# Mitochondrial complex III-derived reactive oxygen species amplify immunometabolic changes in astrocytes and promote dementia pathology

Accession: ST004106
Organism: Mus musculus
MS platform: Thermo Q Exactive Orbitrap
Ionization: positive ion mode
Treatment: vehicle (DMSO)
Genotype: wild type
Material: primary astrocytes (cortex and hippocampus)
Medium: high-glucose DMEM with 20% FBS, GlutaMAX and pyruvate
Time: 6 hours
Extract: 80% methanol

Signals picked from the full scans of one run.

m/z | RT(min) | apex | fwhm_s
74.060 | 0.34 | 5.8e5 | 23
83.060 | 0.41 | 4.7e6 | 16
81.045 | 0.48 | 1.8e6 | 17
140.082 | 0.52 | 4.7e5 | 28
85.076 | 0.59 | 7.8e5 | 5
112.087 | 0.59 | 5.3e5 | 22
101.071 | 0.61 | 8.2e5 | 24
83.060 | 0.74 | 3.1e6 | 15
83.060 | 0.97 | 3.1e6 | 7
83.060 | 1.15 | 3.1e6 | 14
83.060 | 1.44 | 3.1e6 | 12
81.045 | 1.51 | 1.5e6 | 20
83.060 | 1.71 | 6.5e6 | 27
391.283 | 1.73 | 2.5e6 | 11
680.479 | 1.73 | 1.1e6 | 8
663.453 | 1.73 | 8.7e5 | 8
84.507 | 1.73 | 7.4e5 | 17
721.506 | 1.73 | 5.2e5 | 7
684.202 | 1.73 | 4.8e5 | 10
832.583 | 1.77 | 2.4e6 | 12
858.598 | 1.77 | 8.5e5 | 11
84.506 | 1.77 | 4.6e5 | 7
822.598 | 1.77 | 4.6e5 | 13
808.583 | 1.79 | 2.1e7 | 12
782.567 | 1.79 | 1.9e7 | 13
810.598 | 1.79 | 1.5e7 | 13
806.568 | 1.79 | 6.7e6 | 12
786.599 | 1.79 | 6.6e6 | 14
834.598 | 1.79 | 3.8e6 | 12
836.614 | 1.79 | 3.5e6 | 13
780.552 | 1.79 | 3.0e6 | 12
768.551 | 1.79 | 2.4e6 | 18
750.542 | 1.79 | 2.2e6 | 15
766.536 | 1.79 | 2.0e6 | 14
794.604 | 1.79 | 1.9e6 | 13
766.573 | 1.79 | 1.5e6 | 13
794.567 | 1.79 | 1.5e6 | 13
790.535 | 1.79 | 1.4e6 | 11
724.526 | 1.79 | 1.4e6 | 15
792.551 | 1.79 | 1.2e6 | 15
752.556 | 1.79 | 1.1e6 | 15
756.552 | 1.79 | 1.0e6 | 14
718.537 | 1.79 | 9.2e5 | 17
89.841 | 1.79 | 8.5e5 | 11
804.552 | 1.79 | 8.4e5 | 14
774.542 | 1.79 | 8.3e5 | 17
86.951 | 1.79 | 8.2e5 | 13
754.536 | 1.79 | 7.7e5 | 15
740.521 | 1.79 | 7.5e5 | 15
830.567 | 1.79 | 7.0e5 | 15
778.572 | 1.79 | 5.7e5 | 15
90.065 | 1.79 | 5.6e5 | 13
856.583 | 1.79 | 5.0e5 | 12
818.603 | 1.79 | 5.0e5 | 12
790.571 | 1.79 | 4.4e5 | 15
820.618 | 1.79 | 4.3e5 | 12
760.583 | 1.81 | 3.1e7 | 15
732.552 | 1.81 | 1.5e7 | 15
758.568 | 1.81 | 7.1e6 | 14
706.537 | 1.81 | 3.2e6 | 15
730.537 | 1.81 | 2.4e6 | 13
746.568 | 1.81 | 1.8e6 | 15
84.508 | 1.81 | 1.3e6 | 14
764.521 | 1.81 | 1.2e6 | 14
792.588 | 1.81 | 1.2e6 | 13
768.588 | 1.81 | 1.1e6 | 13
796.582 | 1.81 | 1.1e6 | 14
748.526 | 1.81 | 9.2e5 | 15
904.589 | 1.81 | 9.0e5 | 18
704.522 | 1.81 | 8.3e5 | 13
744.552 | 1.81 | 7.5e5 | 13
776.556 | 1.81 | 6.8e5 | 14
746.604 | 1.81 | 6.4e5 | 15
81.393 | 1.81 | 6.2e5 | 15
84.619 | 1.81 | 6.2e5 | 15
744.589 | 1.81 | 4.5e5 | 15
734.567 | 1.83 | 7.8e6 | 18
720.553 | 1.83 | 8.4e5 | 17
774.598 | 1.83 | 7.4e5 | 15
772.583 | 1.83 | 7.2e5 | 14
718.573 | 1.83 | 4.6e5 | 14
751.545 | 1.85 | 9.7e5 | 15
836.544 | 1.85 | 5.6e5 | 18
729.589 | 1.87 | 5.0e5 | 18
838.559 | 1.89 | 5.8e5 | 18
397.258 | 1.89 | 5.7e5 | 18
172.133 | 1.89 | 4.8e5 | 15
703.574 | 1.91 | 3.9e6 | 18
414.284 | 1.91 | 1.7e6 | 18
701.558 | 1.91 | 6.1e5 | 14
813.681 | 1.91 | 4.7e5 | 20
432.237 | 1.91 | 4.4e5 | 15
731.605 | 1.93 | 1.3e6 | 18
812.545 | 1.93 | 5.3e5 | 20
296.258 | 1.93 | 5.3e5 | 19
267.122 | 1.93 | 4.5e5 | 17
280.263 | 1.93 | 4.4e5 | 15
341.195 | 1.95 | 7.1e5 | 19
309.226 | 2.01 | 4.5e5 | 12
524.371 | 2.09 | 1.2e6 | 24
